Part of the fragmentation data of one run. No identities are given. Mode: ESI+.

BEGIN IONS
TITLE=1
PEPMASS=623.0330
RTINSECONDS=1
289.9250 51
331.9402 90
351.9485 67
353.9425 44
373.9528 37
393.9605 157
395.9565 40
413.9686 114
415.9633 114
455.9806 171
457.9759 51
475.9879 186
477.9838 329
540.0029 852
541.0045 82
558.0140 316
559.0174 39
623.0323 999
END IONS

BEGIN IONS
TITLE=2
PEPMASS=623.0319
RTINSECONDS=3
289.9244 46
331.9389 81
351.9480 64
353.9420 36
393.9596 182
413.9676 112
415.9636 121
455.9813 149
457.9769 36
475.9881 174
477.9830 305
478.9822 41
540.0033 871
541.0049 90
558.0146 306
559.0138 36
623.0325 999
END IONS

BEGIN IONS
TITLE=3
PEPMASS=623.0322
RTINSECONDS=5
289.9255 51
331.9394 76
351.9464 50
353.9430 38
373.9527 37
393.9597 136
413.9675 100
415.9644 104
455.9797 152
457.9752 45
475.9872 167
477.9841 302
478.9832 43
540.0031 742
541.0052 89
558.0150 269
623.0322 999
END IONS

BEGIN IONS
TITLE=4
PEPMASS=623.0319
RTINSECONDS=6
287.9286 41
289.9252 52
331.9397 79
351.9467 57
353.9424 44
393.9605 166
413.9681 112
415.9635 100
455.9816 157
457.9756 52
475.9883 171
477.9843 313
540.0037 812
541.0063 87
558.0151 288
623.0328 999
END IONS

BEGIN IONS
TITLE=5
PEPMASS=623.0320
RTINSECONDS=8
289.9250 52
331.9384 89
351.9462 63
393.9611 167
395.9552 43
413.9669 117
415.9630 132
455.9807 164
457.9767 45
475.9882 163
477.9837 337
478.9843 37
540.0039 861
541.0056 94
558.0149 317
623.0312 999
END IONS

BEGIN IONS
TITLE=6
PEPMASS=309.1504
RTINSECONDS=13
84.0277 129
85.0302 23
128.0290 62
130.0448 58
164.8956 999
186.8802 82
191.0473 160
204.8945 52
225.0993 39
228.0963 24
273.1243 25
END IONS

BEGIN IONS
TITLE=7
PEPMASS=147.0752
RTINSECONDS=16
83.9911 102
84.0278 999
85.0318 116
END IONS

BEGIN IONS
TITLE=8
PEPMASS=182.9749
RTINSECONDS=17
91.0040 151
94.9977 99
100.9555 812
102.9514 999
103.0090 24
104.9457 256
107.0022 39
118.9722 32
119.0047 115
120.0109 34
123.0007 50
123.9470 46
134.8810 40
136.0351 119
147.0076 29
152.8943 25
END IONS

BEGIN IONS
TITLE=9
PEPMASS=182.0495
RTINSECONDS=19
91.0029 999
92.0064 90
93.9914 26
94.9989 403
96.0027 36
100.9545 136
101.9577 32
102.9512 122
103.0070 31
104.9965 48
107.0017 200
109.0218 28
117.0116 26
118.0207 85
119.0053 592
120.0087 56
123.0006 455
124.0031 27
134.8795 35
136.0355 655
137.0390 46
147.0057 63
END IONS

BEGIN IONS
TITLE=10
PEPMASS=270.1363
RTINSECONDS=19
70.0071 43
83.0066 37
86.0079 38
86.0440 34
92.9938 45
98.0106 51
110.0249 529
111.0282 40
116.0262 32
120.0363 33
132.0608 31
137.0054 545
138.0088 41
141.0262 204
165.0678 161
175.0849 44
183.0809 129
193.0690 34
210.0970 69
211.0806 999
212.0833 108
270.1367 119
END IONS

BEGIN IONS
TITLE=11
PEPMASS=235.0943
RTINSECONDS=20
70.0070 57
80.9901 27
81.9985 86
83.0063 60
86.0441 50
92.9941 46
110.0248 999
111.0276 54
120.9955 33
137.0303 23
138.0255 22
146.0215 55
149.0329 29
154.0358 49
162.0676 136
166.0266 52
207.0959 67
217.0816 69
235.0945 492
END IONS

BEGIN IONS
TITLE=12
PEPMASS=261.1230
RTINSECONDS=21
83.9912 131
84.0272 337
86.0436 716
87.0476 32
91.0029 116
94.9981 62
102.0065 39
119.0047 246
123.0004 461
124.0041 30
129.0599 48
130.0078 233
130.0447 48
132.0605 169
136.0351 999
137.0390 120
147.0061 156
147.0378 27
148.0230 125
165.0195 416
166.0240 52
182.0491 168
END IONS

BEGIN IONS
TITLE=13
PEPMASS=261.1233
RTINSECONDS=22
83.9910 180
84.0271 414
86.0435 999
87.0463 62
91.0037 58
94.9985 58
102.0065 68
119.0050 179
123.0010 254
129.0605 58
130.0087 223
130.0461 41
132.0607 182
136.0351 704
137.0388 54
147.0061 150
148.0224 186
165.0203 307
182.0508 106
185.0625 44
197.0621 44
200.9883 44
END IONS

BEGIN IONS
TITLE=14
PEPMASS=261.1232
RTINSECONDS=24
70.0072 71
83.9910 225
84.0274 999
85.0306 63
86.0437 795
102.0064 80
110.0254 106
119.0051 93
123.0007 106
129.0606 156
130.0083 232
130.0451 120
136.0357 442
139.0476 203
148.0220 143
165.0208 150
182.0540 79
182.9754 146
185.9633 141
195.0843 361
200.9882 202
243.0947 64
END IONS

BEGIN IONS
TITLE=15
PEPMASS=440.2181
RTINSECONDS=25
70.0073 116
112.0412 46
115.0412 44
116.0257 27
127.0441 49
136.0355 32
140.0424 59
155.0452 50
158.0565 108
175.0861 108
212.1122 48
213.0970 40
237.1106 41
255.1236 384
256.1262 65
266.0930 36
272.1526 34
312.1513 59
380.1817 28
398.1943 34
423.1913 47
440.2183 999
END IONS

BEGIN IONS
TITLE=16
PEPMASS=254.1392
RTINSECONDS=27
70.0072 43
98.0106 120
98.9263 36
110.0250 31
122.0531 31
125.0282 227
154.0368 29
167.0837 292
168.0865 26
169.0994 38
194.0989 49
195.0834 999
196.0864 97
197.0987 49
254.1400 82
END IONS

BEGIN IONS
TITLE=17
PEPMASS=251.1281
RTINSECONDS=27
70.0074 38
81.9982 48
83.0062 43
86.0439 33
92.9943 43
95.0105 33
98.0105 98
110.0250 721
111.0276 42
120.0369 34
122.0525 29
125.0280 222
154.0380 26
166.0276 39
167.0837 313
178.1018 178
190.1030 23
194.0985 65
195.0833 999
223.1294 58
234.0988 30
251.1283 137
END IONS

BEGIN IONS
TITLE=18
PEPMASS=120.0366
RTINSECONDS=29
76.9829 136
80.9797 41
91.0030 441
92.0076 50
93.0068 35
93.0187 25
94.9988 68
101.9979 91
103.0063 999
104.0099 110
104.9971 270
106.0003 25
117.0119 23
118.0215 95
120.0362 109
END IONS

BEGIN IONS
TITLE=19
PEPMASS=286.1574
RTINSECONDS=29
70.0074 164
72.0236 188
84.0279 60
86.0433 40
98.0112 35
110.0248 98
112.0408 35
116.0256 999
117.0293 70
129.0592 26
136.0352 24
143.0794 156
153.0285 28
156.0401 34
163.0499 58
171.0787 29
175.0859 89
181.0653 130
187.0769 260
229.0755 96
229.1313 27
249.1099 27
END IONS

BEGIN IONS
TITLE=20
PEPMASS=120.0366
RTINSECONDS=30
64.9792 38
76.9829 215
78.9958 22
80.9783 50
91.0025 685
92.0034 59
93.0180 30
94.0139 25
94.9989 113
101.9975 153
103.0061 999
104.0084 153
104.9967 334
117.0120 55
118.0192 97
120.0362 185
END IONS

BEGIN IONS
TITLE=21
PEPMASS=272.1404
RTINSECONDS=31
70.0072 999
71.0117 62
84.0278 66
86.0431 87
110.0249 87
116.0259 118
127.0442 765
129.0605 74
132.9172 102
136.0347 43
148.9341 446
150.9168 83
150.9290 114
155.0449 220
166.9477 161
173.0588 101
175.0853 42
177.9062 71
192.9312 322
195.9184 92
210.9449 309
215.1124 596
END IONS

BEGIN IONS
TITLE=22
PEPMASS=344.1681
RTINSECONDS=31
70.0070 152
72.0235 309
83.9909 131
84.0271 132
86.0434 48
102.0065 296
116.0256 999
117.0288 69
129.0606 296
130.0629 25
136.0216 91
156.0654 48
181.0650 79
183.0815 42
183.1174 58
201.0946 555
202.0974 49
209.0653 62
227.0778 557
228.0819 59
229.0937 114
230.0917 27
END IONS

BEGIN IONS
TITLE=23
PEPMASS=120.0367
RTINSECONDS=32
76.9837 99
77.9870 24
79.9957 21
80.9800 99
81.9835 29
91.0028 670
92.0069 81
94.9989 43
101.9991 83
103.0062 999
104.0092 146
104.9976 309
106.0024 34
118.0200 139
120.0354 135
END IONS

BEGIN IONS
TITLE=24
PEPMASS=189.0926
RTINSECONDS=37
70.0071 31
84.0275 22
86.0090 28
86.0434 999
121.0330 31
122.0367 33
132.0609 172
143.0790 37
145.0367 42
END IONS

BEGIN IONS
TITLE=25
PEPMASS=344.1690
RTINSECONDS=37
70.0070 300
72.0237 366
83.9911 110
84.0275 176
86.0435 237
102.0068 249
110.0250 152
116.0260 999
127.0449 213
129.0604 503
139.0473 92
143.0788 112
155.0456 196
181.0659 132
183.1176 79
187.0768 416
201.0947 513
209.0646 93
227.0775 559
229.0946 104
230.0899 95
244.1078 109
END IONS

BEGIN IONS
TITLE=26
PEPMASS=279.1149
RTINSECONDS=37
70.0073 51
91.0030 165
116.0257 251
119.0051 210
120.0369 80
132.0246 25
132.0610 24
136.0354 999
137.0388 80
END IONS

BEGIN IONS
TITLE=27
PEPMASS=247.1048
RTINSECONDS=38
70.0075 156
84.0273 112
84.9864 62
86.0438 999
87.0031 61
87.9871 261
104.0051 136
109.9770 217
110.0249 125
113.0617 258
116.0257 400
120.0364 114
121.0405 97
123.9960 77
132.0607 544
141.0630 465
143.0794 176
156.0660 150
166.0520 151
169.0621 72
181.0681 64
201.0952 100
END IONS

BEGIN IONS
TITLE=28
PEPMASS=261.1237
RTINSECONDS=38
70.0075 50
83.9911 999
84.0277 183
84.9941 53
86.0435 933
87.0478 50
102.0061 241
110.0244 169
129.0242 41
129.0604 109
132.0609 394
138.9774 43
141.0278 49
143.0789 213
152.0707 36
156.9915 122
167.9483 144
182.9754 273
185.9628 221
197.0991 210
200.9887 325
243.1105 40
END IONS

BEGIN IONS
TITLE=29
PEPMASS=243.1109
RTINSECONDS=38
70.0081 57
83.9907 127
84.0279 75
86.0436 257
87.0023 34
103.0057 136
110.0243 46
116.0253 49
120.0368 999
121.0402 82
125.0298 42
129.0600 32
132.0612 198
141.0248 31
141.0629 38
143.0800 61
153.0124 29
166.0511 128
175.0866 26
181.0651 38
185.9632 29
189.0903 31
END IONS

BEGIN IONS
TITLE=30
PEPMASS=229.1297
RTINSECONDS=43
69.0118 41
70.0073 999
71.0109 44
86.0436 421
110.0255 21
116.0259 133
229.1287 45
END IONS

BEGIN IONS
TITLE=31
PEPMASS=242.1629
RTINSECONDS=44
84.0274 356
84.9867 142
86.0430 227
96.0310 30
112.0296 226
112.9893 176
113.0617 662
113.9968 86
114.0644 34
120.0367 184
129.0603 52
141.0629 999
142.0654 70
152.1068 426
169.0635 83
170.0710 149
180.1061 86
197.1356 484
198.1394 61
225.1342 815
226.1382 101
242.1638 95
END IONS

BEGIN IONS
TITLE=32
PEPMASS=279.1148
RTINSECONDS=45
70.0072 68
91.0028 201
116.0257 258
119.0049 219
120.0365 37
136.0352 999
137.0389 77
END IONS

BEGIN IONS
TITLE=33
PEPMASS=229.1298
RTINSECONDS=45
69.0112 47
70.0073 760
71.0089 34
72.0226 32
84.0281 41
84.9867 44
86.0436 999
87.0466 39
110.0240 23
112.9891 28
113.0621 168
116.0256 575
117.0272 40
124.0323 22
141.0635 251
142.0677 27
169.0630 40
186.9072 22
211.0819 36
229.1290 60
END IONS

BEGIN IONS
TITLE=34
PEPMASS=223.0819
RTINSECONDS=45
103.0063 106
107.0020 23
120.0369 999
121.0400 76
130.0228 48
131.0076 29
132.0031 38
142.9530 26
145.9409 105
158.0242 46
160.9666 200
166.0520 56
END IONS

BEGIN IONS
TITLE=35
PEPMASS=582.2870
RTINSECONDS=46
70.0071 108
127.0437 81
142.0101 29
155.0449 96
171.0430 41
180.0435 31
187.0771 265
188.0801 31
211.0808 47
226.0939 128
244.1060 101
268.1087 152
339.1523 59
357.1640 371
358.1679 76
383.1835 30
396.1791 115
397.1806 33
454.2240 999
455.2270 249
511.2490 62
582.2872 164
END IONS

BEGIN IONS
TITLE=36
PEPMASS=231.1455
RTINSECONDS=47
69.0119 69
70.0076 397
71.0096 23
72.0234 591
86.0438 999
87.0473 47
110.0267 27
113.0610 21
116.0256 327
117.0286 21
118.0427 23
132.0607 55
END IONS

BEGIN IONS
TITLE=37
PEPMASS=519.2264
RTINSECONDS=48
83.9909 116
86.0437 176
102.0066 271
129.0609 66
130.0080 170
146.0215 87
148.0220 205
170.0835 67
188.0397 654
189.0440 90
197.0984 459
198.1013 64
205.0679 117
213.0605 78
215.1119 999
216.1160 100
225.0982 128
241.0589 387
243.1108 263
259.0713 652
260.0735 93
277.0835 113
END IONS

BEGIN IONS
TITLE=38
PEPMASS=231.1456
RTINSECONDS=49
69.0114 40
70.0074 470
71.0117 29
72.0237 237
86.0437 999
87.0479 47
116.0259 450
117.0305 46
118.0402 27
132.0601 24
END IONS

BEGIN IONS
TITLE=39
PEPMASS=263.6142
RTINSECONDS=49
83.9908 296
86.0436 119
102.0070 33
110.0248 999
111.0280 74
120.0370 59
129.0605 37
138.0257 36
141.0263 39
143.0792 105
156.0409 31
166.0269 59
181.0761 60
182.9751 57
185.9627 36
200.9878 58
209.0760 74
223.1313 35
227.0889 335
228.0924 44
234.0989 36
245.1169 33
END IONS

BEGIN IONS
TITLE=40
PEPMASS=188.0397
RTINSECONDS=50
91.0028 238
115.0089 375
116.0145 89
117.0132 192
118.0208 999
119.0240 105
128.0085 22
141.0180 23
142.0256 309
143.0339 855
144.0409 314
145.0448 23
146.0217 313
147.0242 37
155.0236 40
170.0258 106
END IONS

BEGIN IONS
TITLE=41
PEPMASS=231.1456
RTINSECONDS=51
70.0073 389
71.0113 22
72.0240 99
83.9915 35
86.0437 999
87.0472 52
110.0246 20
116.0258 618
117.0291 36
118.0419 28
END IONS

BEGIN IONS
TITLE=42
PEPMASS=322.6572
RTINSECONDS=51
70.0072 66
86.0071 426
86.0435 446
102.0062 71
110.0251 70
112.0416 64
115.0416 72
116.0259 195
141.0266 65
143.0424 273
143.0790 999
144.0829 88
158.0561 218
159.0435 139
161.0568 81
171.0426 280
175.0863 514
187.0406 127
269.1038 111
287.1175 70
300.1029 94
304.1448 112
END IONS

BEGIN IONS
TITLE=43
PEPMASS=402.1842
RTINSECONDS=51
70.0074 313
83.9904 133
84.0274 433
86.0430 170
102.0067 207
127.0434 544
129.0605 662
130.0086 243
136.0349 167
143.0792 124
148.0223 348
155.0450 637
157.0610 275
169.1003 127
173.0585 151
175.0870 137
187.0765 999
227.0790 148
235.0691 155
244.1059 769
373.1627 202
382.1975 165
END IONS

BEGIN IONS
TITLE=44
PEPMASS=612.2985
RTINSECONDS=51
70.0070 102
127.0447 86
129.0609 52
142.0105 48
155.0446 94
159.0407 52
171.0426 80
187.0769 218
244.1065 122
256.1077 128
268.1088 164
286.1215 50
357.1646 365
358.1691 69
369.1638 56
426.1902 114
454.2230 999
455.2267 283
456.2284 48
511.2487 67
594.2891 46
612.2996 216
END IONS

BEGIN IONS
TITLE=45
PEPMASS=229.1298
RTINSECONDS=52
69.0119 22
70.0074 409
72.0235 75
83.9913 111
86.0437 589
116.0257 999
117.0272 41
118.0405 22
138.0509 20
141.0630 23
183.0821 21
END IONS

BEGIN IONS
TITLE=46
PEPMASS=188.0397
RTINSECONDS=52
91.0028 215
115.0092 401
116.0143 86
117.0132 167
118.0206 999
119.0238 84
140.0107 24
142.0258 246
143.0339 844
144.0411 350
145.0458 24
146.0224 333
147.0239 32
155.0238 43
170.0259 89
END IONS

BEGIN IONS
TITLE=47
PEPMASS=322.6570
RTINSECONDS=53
70.0080 81
84.0267 113
86.0071 417
86.0434 569
102.0068 82
110.0249 98
112.0404 89
116.0262 223
120.0367 129
129.0605 133
141.0266 120
143.0425 305
143.0788 999
158.0568 263
159.0429 172
171.0423 256
175.0861 542
187.0404 79
238.0988 86
269.1045 149
300.1004 83
304.1441 110
END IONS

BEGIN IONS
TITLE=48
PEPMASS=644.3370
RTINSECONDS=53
86.0063 27
143.0785 26
147.0381 27
155.0454 42
158.0564 26
171.0427 51
175.0856 89
187.0382 25
187.0786 50
244.1051 51
245.0919 30
287.1158 31
300.1028 60
357.1657 23
414.1923 54
414.2245 101
415.2297 32
417.1794 26
457.1964 220
458.2051 68
474.2256 67
644.3370 999
END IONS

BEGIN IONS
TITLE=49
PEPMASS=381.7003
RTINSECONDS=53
70.0073 61
83.9906 61
84.0275 58
86.0433 61
110.0249 196
119.0045 89
120.0373 66
129.0604 411
136.0356 999
137.0394 101
146.0539 48
147.0064 80
156.0403 346
181.0648 93
197.0990 51
202.0583 54
211.0928 41
215.1117 314
239.0903 69
239.1266 112
240.1098 141
380.1834 99
END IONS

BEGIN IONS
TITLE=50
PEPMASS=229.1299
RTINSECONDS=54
70.0074 370
72.0236 66
83.9909 73
86.0438 556
87.0478 25
116.0259 999
117.0289 47
END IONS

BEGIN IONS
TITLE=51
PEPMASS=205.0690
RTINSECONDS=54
91.0029 82
115.0088 211
116.0122 29
117.0145 121
118.0207 999
119.0240 65
130.0234 199
131.0286 26
132.0395 316
133.0430 29
142.0259 239
143.0338 491
144.0418 446
145.0459 38
146.0218 951
147.0250 72
155.0239 33
159.0558 141
160.0407 29
170.0263 187
171.0299 25
188.0401 135
END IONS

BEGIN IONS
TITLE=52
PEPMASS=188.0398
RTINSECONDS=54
91.0029 206
103.0065 22
115.0092 414
116.0149 95
117.0139 184
118.0208 999
119.0240 82
142.0262 288
143.0339 887
144.0414 323
145.0440 25
146.0217 350
147.0251 23
155.0250 41
170.0260 109
END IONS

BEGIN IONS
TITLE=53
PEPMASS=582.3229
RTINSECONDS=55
70.0070 29
84.0273 71
129.0240 45
129.0604 999
130.0638 78
212.0759 30
215.1121 522
216.1154 65
226.1299 22
239.1271 23
240.0745 53
240.1106 203
241.1134 27
254.1273 22
343.2200 91
351.1539 105
368.1813 102
454.2238 43
465.2399 85
466.2428 25
565.3008 25
582.3239 627
END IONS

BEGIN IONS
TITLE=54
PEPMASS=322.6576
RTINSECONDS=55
70.0069 186
84.0283 170
86.0070 543
86.0436 467
110.0250 271
112.0403 171
115.0413 144
116.0256 237
120.0364 332
129.0606 317
143.0429 302
143.0789 999
156.0408 135
158.0566 347
159.0422 197
166.0260 303
166.0627 163
171.0430 283
173.0955 146
175.0859 652
187.0393 216
242.1643 170
END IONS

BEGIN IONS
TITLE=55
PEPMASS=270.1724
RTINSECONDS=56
86.0438 45
98.0103 225
110.0147 42
113.0620 71
129.0599 27
132.9160 28
138.0872 123
141.0630 128
148.9338 98
150.9301 34
166.0889 102
166.9483 56
182.1346 34
183.1175 636
184.1212 65
192.9317 69
195.0827 35
210.9449 79
211.1169 999
212.1202 116
253.1452 41
270.1725 176
END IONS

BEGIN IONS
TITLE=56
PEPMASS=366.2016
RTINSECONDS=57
84.0274 47
86.0435 49
95.0103 46
110.0249 999
111.0266 58
116.0253 61
120.0364 73
129.0602 63
138.0259 82
144.0425 46
146.0217 86
156.0419 48
166.0271 29
166.0562 33
178.1016 505
179.1044 54
188.0395 103
206.1017 74
223.1300 724
224.1325 89
229.1295 34
251.1281 265
END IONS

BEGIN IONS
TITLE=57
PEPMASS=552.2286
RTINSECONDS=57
70.0074 70
119.0054 20
136.0352 765
137.0390 69
159.0408 119
187.0401 64
203.0743 999
204.0770 102
233.1044 22
366.1544 44
END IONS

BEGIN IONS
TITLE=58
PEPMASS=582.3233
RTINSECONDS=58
70.0074 32
84.0275 81
129.0242 51
129.0602 999
130.0638 67
195.0469 24
212.0755 35
215.1123 501
216.1154 59
226.1296 30
240.0744 54
240.1110 208
241.1131 23
343.2207 87
350.1694 22
351.1533 92
368.1819 80
414.2270 38
465.2401 84
466.2423 25
565.2980 23
582.3238 531
END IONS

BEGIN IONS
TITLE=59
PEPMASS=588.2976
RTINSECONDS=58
157.0245 49
187.0769 872
188.0791 85
198.0576 70
202.0536 603
203.0553 48
257.1019 90
258.0867 47
259.0824 131
268.0726 141
275.1160 88
285.1012 999
286.0953 168
286.1582 50
303.1136 643
304.1110 93
356.1817 77
357.1654 64
375.1780 49
384.1777 264
385.1703 82
402.1897 96
END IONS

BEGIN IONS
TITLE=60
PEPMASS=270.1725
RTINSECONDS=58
70.0076 25
86.0435 54
98.0105 243
110.0147 35
113.0613 68
129.0612 22
132.9181 26
138.0876 94
141.0633 144
148.9343 94
150.9316 31
166.0887 99
166.9482 66
182.1334 23
183.1179 704
184.1212 55
192.9319 72
210.9446 57
211.1171 999
212.1192 115
253.1428 52
270.1732 175
END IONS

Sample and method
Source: Bacteroides thetaiotaomicron
Mass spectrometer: impact HD
Preparation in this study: Cultures in diluted BHI, anaerobic, 48 h; extracted with 50% methanol-water; UltiMate 3000 UPLC, Kinetex C18 column (50x2.1 mm, 1.7 um), Maxis Impact Q-TOF, ESI positive mode.
This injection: time: 48 h; extract: 50% methanol-water; strain: VPI-5482; setting: anaerobic; medium: diluted BHI; treatment: no supplement (control)
Title: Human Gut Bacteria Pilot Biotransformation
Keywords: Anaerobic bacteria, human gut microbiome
